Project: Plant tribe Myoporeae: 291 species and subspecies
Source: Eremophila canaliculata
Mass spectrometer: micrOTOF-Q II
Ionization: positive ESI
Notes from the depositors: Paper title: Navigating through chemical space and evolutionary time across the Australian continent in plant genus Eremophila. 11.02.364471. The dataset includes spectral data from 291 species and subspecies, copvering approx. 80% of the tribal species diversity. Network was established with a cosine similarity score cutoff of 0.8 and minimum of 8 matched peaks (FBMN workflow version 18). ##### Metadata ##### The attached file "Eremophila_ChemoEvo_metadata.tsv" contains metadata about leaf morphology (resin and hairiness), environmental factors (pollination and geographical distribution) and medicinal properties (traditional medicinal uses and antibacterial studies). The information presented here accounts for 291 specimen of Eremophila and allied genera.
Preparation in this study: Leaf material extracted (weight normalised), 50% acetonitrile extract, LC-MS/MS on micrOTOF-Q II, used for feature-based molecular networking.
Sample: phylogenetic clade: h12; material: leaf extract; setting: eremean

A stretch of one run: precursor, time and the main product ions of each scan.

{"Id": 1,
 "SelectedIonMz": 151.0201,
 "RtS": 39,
 "mz": [66.019, 67.019, 68.019, 68.982, 69.981, 70.978, 82.014, 84.014, 86.992, 87.993, 88.989, 96.987, 97.988, 100.021, 105.008, 110.009, 111.009, 112.008, 128.019, 129.020, 130.020, 146.026],
 "I": [205, 34, 32, 1000, 149, 114, 191, 37, 243, 54, 32, 132, 24, 52, 47, 407, 107, 53, 312, 69, 59, 28]}

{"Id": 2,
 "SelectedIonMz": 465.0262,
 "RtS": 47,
 "mz": [122.925, 124.919, 136.944, 166.948, 178.950, 196.955, 201.049, 212.936, 281.047, 282.078, 381.086, 382.100, 383.086, 384.089, 419.030],
 "I": [171, 68, 65, 73, 74, 54, 73, 53, 57, 199, 1000, 127, 201, 63, 51]}

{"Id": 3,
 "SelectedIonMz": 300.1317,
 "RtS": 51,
 "mz": [72.080, 82.032, 93.066, 102.052, 103.053, 116.075, 118.084, 119.016, 120.071, 121.065, 121.114, 122.069, 150.090, 161.006, 162.031, 162.072, 171.033, 222.127, 264.129, 282.133],
 "I": [185, 37, 58, 76, 91, 36, 81, 51, 58, 1000, 36, 49, 51, 41, 37, 102, 54, 37, 41, 306]}

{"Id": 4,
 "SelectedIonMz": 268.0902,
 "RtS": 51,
 "mz": [73.029, 87.045, 98.061, 104.109, 116.071, 119.069, 121.063, 126.049, 136.060, 137.057, 139.096, 151.060, 202.055, 212.120, 230.123, 248.107],
 "I": [70, 102, 66, 71, 67, 58, 81, 69, 1000, 236, 53, 55, 64, 54, 61, 136]}

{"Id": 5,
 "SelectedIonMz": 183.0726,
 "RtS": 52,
 "mz": [57.036, 58.041, 61.030, 69.034, 71.049, 73.030, 81.032, 83.047, 85.029, 87.042, 91.054, 95.052, 99.044, 106.033, 119.048, 120.052, 123.042, 136.071, 147.071],
 "I": [50, 40, 96, 1000, 55, 50, 47, 264, 373, 104, 237, 125, 102, 44, 153, 64, 89, 89, 56]}

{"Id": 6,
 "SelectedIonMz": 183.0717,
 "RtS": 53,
 "mz": [61.028, 62.031, 69.034, 70.042, 71.048, 73.031, 77.036, 81.032, 83.048, 85.034, 86.035, 87.046, 91.053, 95.049, 99.043, 103.038, 111.042, 119.047, 123.051, 129.055, 136.075],
 "I": [92, 75, 1000, 80, 92, 116, 61, 100, 387, 185, 79, 82, 135, 70, 106, 100, 95, 60, 80, 51, 131]}

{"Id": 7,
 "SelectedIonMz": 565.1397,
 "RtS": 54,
 "mz": [325.070, 379.084, 379.151, 391.086, 397.089, 409.090, 410.096, 415.085, 427.102, 428.108, 445.114, 457.111, 469.121, 475.104, 481.111, 493.114, 499.131, 511.126, 512.134, 529.130, 530.131, 547.138],
 "I": [187, 286, 163, 192, 317, 1000, 207, 167, 944, 196, 567, 361, 296, 218, 427, 236, 393, 713, 226, 735, 188, 506]}

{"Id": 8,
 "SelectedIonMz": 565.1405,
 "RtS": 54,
 "mz": [379.086, 391.086, 397.096, 409.091, 410.092, 427.102, 428.102, 445.117, 451.104, 457.116, 469.114, 475.114, 481.110, 493.107, 499.124, 500.126, 511.122, 512.128, 529.137, 530.136, 547.145, 565.148],
 "I": [279, 243, 157, 666, 198, 1000, 178, 387, 210, 267, 347, 174, 276, 220, 299, 136, 786, 201, 589, 246, 547, 155]}

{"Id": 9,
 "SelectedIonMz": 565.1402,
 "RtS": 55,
 "mz": [325.069, 355.083, 379.082, 391.083, 397.094, 409.090, 410.091, 427.100, 428.109, 439.104, 445.112, 457.109, 469.115, 475.113, 481.117, 493.108, 499.125, 511.124, 512.132, 529.133, 530.135, 547.143],
 "I": [200, 152, 356, 157, 254, 753, 211, 1000, 271, 194, 383, 332, 247, 205, 267, 249, 496, 705, 218, 834, 172, 557]}

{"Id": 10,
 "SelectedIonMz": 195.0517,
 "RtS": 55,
 "mz": [77.038, 79.055, 81.035, 81.070, 91.055, 92.057, 93.071, 95.053, 103.053, 104.058, 105.074, 107.050, 109.069, 121.065, 122.067, 131.054, 134.043, 149.060, 159.038],
 "I": [536, 237, 70, 153, 360, 143, 338, 75, 290, 52, 69, 100, 97, 1000, 53, 65, 71, 318, 86]}

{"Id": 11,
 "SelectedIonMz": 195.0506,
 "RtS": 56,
 "mz": [62.013, 68.997, 77.039, 79.052, 81.033, 81.070, 82.071, 83.012, 91.055, 92.059, 93.071, 95.053, 103.055, 104.058, 105.042, 121.065, 122.068, 131.047, 149.058, 151.078],
 "I": [44, 60, 365, 178, 108, 187, 47, 50, 539, 48, 380, 65, 337, 86, 120, 1000, 137, 68, 150, 44]}

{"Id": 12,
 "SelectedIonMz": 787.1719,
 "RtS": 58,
 "mz": [129.055, 147.062, 303.057, 410.200, 413.114, 415.093, 479.083, 479.368, 480.076, 639.233, 641.094, 642.132],
 "I": [82, 97, 128, 54, 86, 78, 1000, 67, 372, 53, 125, 147]}

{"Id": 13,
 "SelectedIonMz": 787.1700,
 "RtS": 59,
 "mz": [129.063, 147.073, 148.071, 303.051, 304.062, 479.081, 480.087, 481.096, 493.093, 630.584, 641.132, 642.121],
 "I": [143, 55, 68, 63, 62, 1000, 305, 63, 61, 56, 227, 117]}

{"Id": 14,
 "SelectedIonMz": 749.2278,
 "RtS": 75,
 "mz": [149.063, 163.064, 167.066, 177.052, 195.065, 196.065, 213.074, 214.075, 325.108, 357.109, 358.140, 375.151],
 "I": [77, 62, 102, 162, 1000, 109, 835, 138, 52, 41, 65, 48]}

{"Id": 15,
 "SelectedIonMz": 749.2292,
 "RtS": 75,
 "mz": [149.062, 163.058, 167.067, 177.054, 195.065, 196.072, 213.076, 213.153, 214.075, 339.102, 357.136],
 "I": [75, 64, 54, 172, 1000, 88, 786, 39, 125, 51, 39]}

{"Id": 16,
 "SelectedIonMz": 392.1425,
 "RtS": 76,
 "mz": [85.029, 121.065, 133.090, 145.049, 149.058, 150.062, 167.068, 168.065, 177.055, 178.053, 179.071, 195.066, 196.066, 213.074],
 "I": [50, 166, 33, 54, 1000, 91, 224, 55, 467, 63, 32, 500, 84, 60]}

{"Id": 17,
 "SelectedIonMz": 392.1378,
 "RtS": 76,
 "mz": [81.083, 85.027, 85.048, 105.072, 121.064, 149.059, 150.066, 159.046, 167.071, 177.054, 178.059, 179.065, 195.065, 196.066, 197.090, 213.087, 293.045, 293.103],
 "I": [57, 101, 52, 37, 219, 1000, 119, 40, 161, 457, 111, 54, 592, 63, 41, 45, 41, 37]}

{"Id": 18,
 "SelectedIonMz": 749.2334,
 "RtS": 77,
 "mz": [149.059, 150.063, 167.071, 177.051, 178.062, 195.065, 196.069, 196.099, 197.077, 213.075, 214.078, 215.080, 325.106, 357.119],
 "I": [79, 34, 31, 135, 27, 1000, 83, 44, 40, 939, 57, 32, 32, 50]}

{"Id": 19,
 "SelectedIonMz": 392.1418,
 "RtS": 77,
 "mz": [85.030, 93.068, 103.047, 105.068, 121.064, 134.065, 145.052, 149.060, 150.077, 159.046, 167.070, 177.054, 178.060, 179.073, 195.069, 196.066, 213.081],
 "I": [83, 65, 47, 73, 244, 41, 78, 1000, 85, 62, 341, 854, 73, 74, 660, 96, 89]}

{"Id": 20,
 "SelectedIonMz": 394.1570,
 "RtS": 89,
 "mz": [84.098, 108.029, 133.070, 135.081, 137.084, 145.045, 150.061, 151.075, 161.056, 179.067, 180.078, 197.082, 215.088],
 "I": [53, 62, 54, 181, 49, 49, 49, 159, 81, 1000, 50, 106, 241]}

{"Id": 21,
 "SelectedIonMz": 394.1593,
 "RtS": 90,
 "mz": [81.076, 85.037, 109.059, 133.073, 135.082, 151.083, 152.077, 161.059, 179.072, 180.074, 197.081, 198.090, 215.089],
 "I": [50, 49, 57, 51, 126, 59, 52, 73, 1000, 93, 223, 50, 182]}

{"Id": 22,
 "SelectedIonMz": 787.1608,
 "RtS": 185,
 "mz": [85.025, 129.054, 147.065, 303.049, 478.164, 479.078, 479.256, 480.077, 641.141],
 "I": [92, 75, 44, 124, 46, 1000, 57, 271, 146]}

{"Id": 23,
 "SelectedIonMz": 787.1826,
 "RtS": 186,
 "mz": [71.054, 85.028, 129.052, 147.067, 303.047, 304.079, 479.085, 480.084, 481.085, 482.125, 507.114, 641.136],
 "I": [51, 50, 59, 84, 132, 42, 1000, 270, 98, 40, 37, 214]}

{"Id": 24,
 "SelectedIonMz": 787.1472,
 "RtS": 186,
 "mz": [85.031, 129.057, 147.060, 303.051, 479.080, 479.232, 480.087, 481.079, 604.091, 641.141, 642.170],
 "I": [57, 64, 84, 93, 1000, 47, 211, 107, 37, 219, 58]}

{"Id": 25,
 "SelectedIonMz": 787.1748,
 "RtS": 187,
 "mz": [71.049, 85.026, 129.057, 267.049, 303.051, 304.060, 479.082, 480.083, 481.085, 625.214, 641.146, 642.143],
 "I": [54, 39, 69, 29, 155, 39, 1000, 210, 63, 32, 177, 28]}

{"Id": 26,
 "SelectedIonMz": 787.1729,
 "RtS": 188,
 "mz": [85.026, 129.053, 147.063, 303.046, 304.056, 476.301, 479.080, 480.083, 481.151, 625.157, 641.137, 642.123],
 "I": [47, 103, 83, 147, 30, 34, 1000, 266, 63, 32, 132, 62]}

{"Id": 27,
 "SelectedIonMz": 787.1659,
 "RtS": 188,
 "mz": [71.048, 85.031, 129.053, 147.067, 303.050, 303.095, 479.078, 480.084, 481.091, 641.131, 642.084, 642.141],
 "I": [40, 33, 35, 71, 102, 29, 1000, 266, 52, 125, 24, 33]}

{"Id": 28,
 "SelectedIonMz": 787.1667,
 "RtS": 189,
 "mz": [85.030, 129.052, 147.062, 303.046, 304.041, 479.081, 480.095, 481.087, 641.137, 642.132],
 "I": [92, 63, 102, 94, 27, 1000, 239, 41, 114, 56]}

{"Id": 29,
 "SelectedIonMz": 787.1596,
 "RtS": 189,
 "mz": [85.028, 129.052, 147.065, 303.056, 304.081, 479.084, 480.081, 480.252, 481.072, 641.130, 642.118, 644.346],
 "I": [37, 99, 66, 58, 28, 1000, 301, 28, 59, 151, 64, 34]}

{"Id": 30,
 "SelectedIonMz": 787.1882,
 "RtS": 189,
 "mz": [71.047, 85.028, 129.053, 147.066, 301.029, 303.062, 479.081, 479.307, 480.086, 481.082, 641.132, 641.203, 642.154, 642.236],
 "I": [53, 44, 57, 69, 24, 61, 1000, 49, 248, 95, 182, 75, 51, 28]}

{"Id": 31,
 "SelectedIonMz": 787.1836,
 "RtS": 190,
 "mz": [71.049, 85.035, 127.042, 129.053, 147.064, 148.088, 303.046, 479.082, 480.087, 481.087, 482.078, 623.842, 626.134, 641.128, 641.342, 642.128, 775.843],
 "I": [35, 35, 32, 49, 67, 24, 123, 1000, 245, 84, 26, 31, 26, 133, 21, 73, 24]}

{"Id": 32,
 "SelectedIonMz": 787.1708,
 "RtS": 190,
 "mz": [85.028, 129.052, 147.064, 255.082, 303.053, 303.118, 304.061, 479.081, 479.244, 480.082, 480.234, 481.088, 641.140, 642.147, 643.131],
 "I": [52, 45, 50, 31, 133, 42, 33, 1000, 34, 268, 23, 59, 134, 62, 28]}

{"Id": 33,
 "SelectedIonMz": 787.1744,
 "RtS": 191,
 "mz": [71.049, 85.031, 129.053, 147.066, 303.053, 479.080, 479.213, 480.083, 480.151, 481.086, 625.004, 641.140, 642.128, 643.133],
 "I": [55, 32, 66, 45, 170, 1000, 49, 260, 78, 48, 26, 171, 103, 23]}

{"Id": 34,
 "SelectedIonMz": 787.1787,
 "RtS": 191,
 "mz": [85.028, 117.083, 129.056, 147.063, 255.070, 303.054, 304.055, 304.110, 479.080, 479.254, 480.085, 481.083, 641.134, 642.132],
 "I": [28, 27, 81, 73, 22, 84, 22, 22, 1000, 34, 261, 67, 212, 57]}

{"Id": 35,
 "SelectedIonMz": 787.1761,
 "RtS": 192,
 "mz": [71.046, 85.027, 129.056, 130.056, 145.057, 147.067, 303.046, 345.063, 479.080, 480.079, 481.086, 641.133, 642.134, 642.431],
 "I": [48, 38, 91, 30, 34, 40, 77, 26, 1000, 230, 69, 149, 53, 26]}

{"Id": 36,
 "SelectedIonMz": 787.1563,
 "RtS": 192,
 "mz": [71.048, 85.030, 129.056, 147.065, 147.102, 303.053, 479.081, 479.255, 480.077, 481.076, 641.130, 642.132, 643.128, 643.223],
 "I": [35, 28, 53, 50, 22, 84, 1000, 45, 216, 26, 139, 51, 36, 24]}

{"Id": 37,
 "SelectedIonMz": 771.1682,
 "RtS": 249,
 "mz": [71.047, 85.029, 127.039, 129.056, 147.066, 287.055, 288.054, 463.087, 464.090, 465.107, 625.128, 626.125],
 "I": [48, 46, 43, 52, 79, 79, 47, 1000, 203, 50, 101, 73]}

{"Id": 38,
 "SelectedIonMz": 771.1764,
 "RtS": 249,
 "mz": [71.052, 85.027, 129.056, 147.061, 287.056, 389.979, 463.081, 464.089, 465.098, 625.138, 626.118, 626.177],
 "I": [41, 152, 48, 48, 198, 38, 1000, 233, 134, 109, 71, 43]}

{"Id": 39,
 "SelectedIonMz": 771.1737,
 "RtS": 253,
 "mz": [85.028, 129.056, 145.044, 147.063, 287.053, 463.086, 464.092, 465.102, 484.947, 499.900, 625.127, 626.128, 733.994, 744.935],
 "I": [82, 35, 33, 141, 93, 1000, 323, 66, 24, 22, 111, 49, 22, 29]}

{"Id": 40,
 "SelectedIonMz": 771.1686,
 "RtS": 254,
 "mz": [85.027, 85.069, 129.057, 147.067, 287.048, 440.501, 463.087, 464.089, 465.106, 562.761, 625.133, 625.278, 626.130],
 "I": [65, 35, 43, 52, 103, 29, 1000, 226, 86, 25, 162, 49, 55]}

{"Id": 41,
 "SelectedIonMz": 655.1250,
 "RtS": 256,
 "mz": [85.043, 127.038, 145.047, 301.079, 317.066, 318.068, 477.102, 493.096, 494.102, 494.176, 495.097, 653.125],
 "I": [61, 54, 79, 124, 707, 135, 136, 1000, 244, 104, 48, 69]}

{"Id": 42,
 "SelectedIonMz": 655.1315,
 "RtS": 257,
 "mz": [85.026, 127.036, 145.046, 317.063, 318.070, 477.102, 479.094, 493.103, 494.095, 495.090, 495.143, 653.121],
 "I": [163, 41, 60, 770, 154, 84, 40, 1000, 208, 79, 51, 40]}

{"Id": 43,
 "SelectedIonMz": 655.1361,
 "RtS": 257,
 "mz": [69.032, 85.028, 87.042, 97.028, 127.038, 145.051, 301.091, 302.070, 317.065, 318.070, 318.138, 477.119, 478.120, 493.101, 494.108, 495.085, 653.119],
 "I": [47, 225, 63, 49, 49, 85, 80, 56, 929, 208, 44, 97, 81, 1000, 406, 72, 72]}

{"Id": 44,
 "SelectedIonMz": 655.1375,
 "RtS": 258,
 "mz": [85.029, 97.026, 99.041, 113.074, 145.048, 301.072, 317.063, 318.068, 477.100, 478.109, 493.096, 494.101, 494.487, 495.098, 653.128],
 "I": [59, 67, 38, 30, 97, 51, 896, 121, 46, 37, 1000, 277, 32, 53, 41]}

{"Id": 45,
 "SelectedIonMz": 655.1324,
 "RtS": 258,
 "mz": [85.029, 88.051, 99.049, 127.041, 145.046, 301.072, 302.095, 317.066, 318.071, 319.081, 329.201, 477.117, 479.072, 480.193, 493.101, 494.101, 495.097, 495.149, 548.160],
 "I": [48, 41, 34, 76, 41, 47, 32, 698, 220, 31, 24, 48, 26, 25, 1000, 278, 50, 30, 39]}

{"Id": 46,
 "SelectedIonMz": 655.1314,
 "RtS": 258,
 "mz": [69.033, 71.052, 85.027, 97.032, 127.034, 145.048, 301.071, 317.065, 318.072, 318.123, 318.162, 319.071, 477.089, 493.099, 494.094, 494.169, 495.082, 653.145],
 "I": [27, 24, 70, 26, 27, 50, 28, 798, 193, 57, 31, 24, 40, 1000, 259, 57, 67, 36]}

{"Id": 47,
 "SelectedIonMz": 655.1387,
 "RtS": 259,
 "mz": [61.040, 69.033, 85.027, 87.043, 145.048, 301.064, 317.068, 318.074, 319.063, 477.114, 478.105, 478.158, 479.247, 493.096, 493.423, 494.093, 494.181, 495.108, 653.143],
 "I": [39, 44, 124, 28, 61, 46, 722, 113, 35, 85, 31, 34, 27, 1000, 27, 209, 69, 36, 48]}

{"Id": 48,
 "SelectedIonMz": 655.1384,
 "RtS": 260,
 "mz": [85.027, 97.027, 127.049, 145.049, 302.106, 317.065, 317.166, 318.065, 319.079, 477.099, 493.098, 494.098, 495.100],
 "I": [105, 40, 36, 86, 35, 921, 34, 146, 42, 34, 1000, 288, 135]}

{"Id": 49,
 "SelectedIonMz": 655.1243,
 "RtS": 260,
 "mz": [69.034, 85.028, 87.043, 109.049, 145.049, 301.071, 317.066, 317.169, 318.066, 319.057, 329.075, 477.102, 478.101, 493.097, 494.105, 494.276, 495.107, 653.150],
 "I": [32, 53, 29, 27, 47, 35, 597, 83, 129, 32, 34, 42, 27, 1000, 213, 27, 40, 53]}

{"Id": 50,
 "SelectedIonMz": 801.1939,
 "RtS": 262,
 "mz": [129.055, 147.065, 317.064, 318.073, 493.096, 494.101, 495.102, 655.150, 656.145],
 "I": [112, 57, 91, 51, 1000, 202, 76, 156, 117]}

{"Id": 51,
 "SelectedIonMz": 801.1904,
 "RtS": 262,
 "mz": [85.029, 129.056, 147.066, 317.066, 492.999, 493.095, 494.101, 495.063, 495.106, 655.155, 656.152],
 "I": [53, 82, 59, 106, 38, 1000, 154, 37, 56, 168, 62]}

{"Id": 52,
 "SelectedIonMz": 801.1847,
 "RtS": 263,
 "mz": [71.048, 85.027, 129.056, 145.048, 147.063, 317.069, 318.114, 493.096, 493.270, 494.098, 496.098, 529.435, 611.253, 655.148, 656.155, 659.533],
 "I": [41, 57, 74, 43, 65, 152, 41, 1000, 57, 295, 41, 31, 34, 272, 112, 32]}

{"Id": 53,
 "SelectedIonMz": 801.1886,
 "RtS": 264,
 "mz": [85.026, 129.053, 145.043, 147.066, 148.064, 317.062, 318.062, 325.131, 489.297, 493.096, 494.106, 495.092, 655.154, 656.137, 657.155],
 "I": [76, 49, 31, 38, 18, 114, 38, 19, 20, 1000, 207, 53, 113, 53, 21]}

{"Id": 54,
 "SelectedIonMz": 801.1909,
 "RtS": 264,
 "mz": [71.050, 85.028, 129.053, 130.061, 147.062, 317.067, 318.074, 480.281, 493.097, 493.297, 494.099, 495.101, 641.159, 655.144, 656.148, 656.381, 657.172],
 "I": [36, 97, 82, 19, 89, 80, 38, 21, 1000, 22, 274, 88, 21, 164, 56, 20, 19]}

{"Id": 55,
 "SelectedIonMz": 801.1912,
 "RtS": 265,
 "mz": [71.050, 85.029, 129.058, 145.068, 147.063, 317.065, 318.066, 493.097, 494.099, 495.103, 655.147, 656.147, 657.175, 657.239, 690.792],
 "I": [33, 73, 42, 36, 92, 146, 50, 1000, 344, 28, 196, 52, 25, 22, 16]}

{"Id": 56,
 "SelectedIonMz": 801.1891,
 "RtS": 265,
 "mz": [71.047, 85.027, 127.043, 129.053, 147.065, 317.060, 318.068, 493.097, 494.100, 494.222, 494.402, 495.099, 639.195, 640.130, 655.145, 656.154, 656.272, 657.158, 658.329, 780.421],
 "I": [16, 38, 13, 56, 66, 132, 26, 1000, 248, 27, 13, 46, 14, 15, 112, 82, 24, 14, 12, 16]}

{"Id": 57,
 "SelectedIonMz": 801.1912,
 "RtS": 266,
 "mz": [71.048, 85.029, 129.056, 145.049, 147.062, 317.065, 317.160, 429.207, 492.373, 492.878, 493.097, 493.254, 493.353, 494.101, 495.114, 496.105, 563.726, 655.147, 655.288, 656.148, 656.274, 657.116],
 "I": [44, 28, 62, 14, 86, 105, 15, 17, 15, 14, 1000, 51, 14, 228, 34, 22, 14, 190, 27, 57, 14, 24]}

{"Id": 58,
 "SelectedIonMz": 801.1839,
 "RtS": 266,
 "mz": [71.051, 85.030, 129.056, 147.065, 317.062, 318.082, 493.096, 494.097, 495.104, 655.151, 656.153, 656.278, 657.143, 657.199],
 "I": [17, 61, 89, 32, 170, 17, 1000, 256, 33, 121, 65, 18, 18, 17]}

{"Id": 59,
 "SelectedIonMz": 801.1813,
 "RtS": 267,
 "mz": [71.050, 85.032, 129.057, 147.067, 177.050, 201.957, 317.068, 318.067, 319.062, 359.101, 489.095, 493.098, 493.304, 494.102, 495.097, 495.169, 647.746, 655.149, 655.311, 656.093, 656.157],
 "I": [24, 39, 48, 49, 22, 16, 111, 18, 16, 18, 19, 1000, 21, 308, 69, 23, 24, 220, 20, 31, 82]}

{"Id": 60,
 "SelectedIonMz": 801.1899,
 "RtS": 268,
 "mz": [71.046, 85.027, 129.050, 145.045, 147.062, 148.063, 151.033, 317.065, 318.067, 493.096, 494.101, 495.100, 655.165, 656.157],
 "I": [43, 46, 41, 28, 142, 29, 41, 108, 44, 1000, 255, 38, 147, 43]}

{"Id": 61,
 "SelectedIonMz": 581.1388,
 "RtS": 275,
 "mz": [341.066, 395.076, 396.078, 407.074, 413.092, 425.086, 426.095, 443.096, 444.091, 461.105, 473.107, 485.108, 497.103, 509.107, 515.114, 527.127, 528.121, 545.129, 546.122, 563.139, 564.135, 581.146],
 "I": [142, 161, 127, 179, 149, 622, 164, 1000, 195, 190, 231, 179, 309, 233, 433, 391, 127, 511, 186, 235, 184, 185]}

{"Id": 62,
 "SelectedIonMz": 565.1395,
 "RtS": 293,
 "mz": [337.061, 379.083, 391.087, 397.088, 409.091, 410.108, 427.100, 428.095, 428.137, 445.111, 446.113, 451.104, 457.101, 469.109, 481.117, 493.114, 499.115, 511.123, 512.128, 529.124, 547.145, 565.139],
 "I": [200, 234, 211, 296, 800, 254, 1000, 196, 252, 515, 160, 181, 278, 296, 369, 195, 398, 807, 255, 693, 401, 186]}

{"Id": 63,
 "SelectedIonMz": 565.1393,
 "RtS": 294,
 "mz": [355.069, 379.079, 391.083, 397.105, 409.096, 410.096, 427.097, 428.097, 445.110, 451.105, 457.116, 469.106, 475.116, 481.117, 493.115, 499.126, 511.121, 512.128, 529.134, 530.141, 547.149, 548.158],
 "I": [172, 286, 159, 213, 722, 232, 1000, 166, 301, 165, 153, 251, 230, 303, 257, 301, 681, 275, 497, 251, 350, 162]}
